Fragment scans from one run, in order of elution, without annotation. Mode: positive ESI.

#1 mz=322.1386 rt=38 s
- above 30% of base peak: 322.138
- 10-30%: 173.079, 227.106, 274.090, 304.091, 320.129
- below 10%: 201.125, 241.007, 282.041, 285.141

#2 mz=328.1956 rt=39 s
- above 30% of base peak: 328.198
- 10-30%: 112.088, 122.102, 141.080, 211.079, 268.160, 269.145, 284.122, 287.046, 309.146

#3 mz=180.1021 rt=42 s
- above 30% of base peak: 180.100
- 10-30%: 121.063
- below 10%: 94.067, 133.045, 153.999, 158.953, 162.094, 163.017

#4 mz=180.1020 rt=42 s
- above 30% of base peak: 121.064, 180.099
- below 10%: 133.030, 133.045, 137.085, 143.098, 145.014, 178.120

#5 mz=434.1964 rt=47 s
- above 30% of base peak: 162.023, 166.085, 169.098, 176.092, 234.012, 265.066, 304.110, 323.159, 393.177, 414.194

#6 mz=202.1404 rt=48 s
- above 30% of base peak: 156.137, 202.143
- 10-30%: 138.130
- below 10%: 88.076, 107.075, 130.085, 157.067, 157.146, 158.972, 184.133

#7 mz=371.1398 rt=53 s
- above 30% of base peak: 116.073, 192.065, 227.104, 335.125
- 10-30%: 228.108, 239.103, 323.122, 324.125, 353.138, 369.147

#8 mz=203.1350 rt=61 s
- above 30% of base peak: 132.104, 156.136, 203.138
- 10-30%: 86.095, 157.135
- below 10%: 156.114, 161.063, 184.130, 198.050, 200.076

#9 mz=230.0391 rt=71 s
- above 30% of base peak: 97.989, 105.073, 141.963, 149.057, 164.986, 171.030, 171.058, 175.027, 207.040, 230.037

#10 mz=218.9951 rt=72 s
- above 30% of base peak: 84.958, 133.057, 136.080, 158.077, 172.135, 177.013, 217.103
- 10-30%: 90.058, 95.043, 117.071

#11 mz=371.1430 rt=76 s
- above 30% of base peak: 192.066, 227.103, 323.123
- 10-30%: 128.067, 228.102, 253.062, 324.127, 335.125, 345.073, 353.141

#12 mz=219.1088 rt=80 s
- above 30% of base peak: 84.959, 130.045, 172.135, 174.091, 217.102, 219.109
- 10-30%: 117.054, 147.078, 149.190, 199.950

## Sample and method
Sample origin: Homo sapiens
Mass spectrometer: maXis
Study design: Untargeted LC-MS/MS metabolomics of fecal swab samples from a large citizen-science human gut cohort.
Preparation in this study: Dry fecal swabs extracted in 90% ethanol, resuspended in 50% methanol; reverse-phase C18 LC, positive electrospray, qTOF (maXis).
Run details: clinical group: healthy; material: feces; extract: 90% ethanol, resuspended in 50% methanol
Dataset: AmericanGut3K dataset
Tags: Fecal
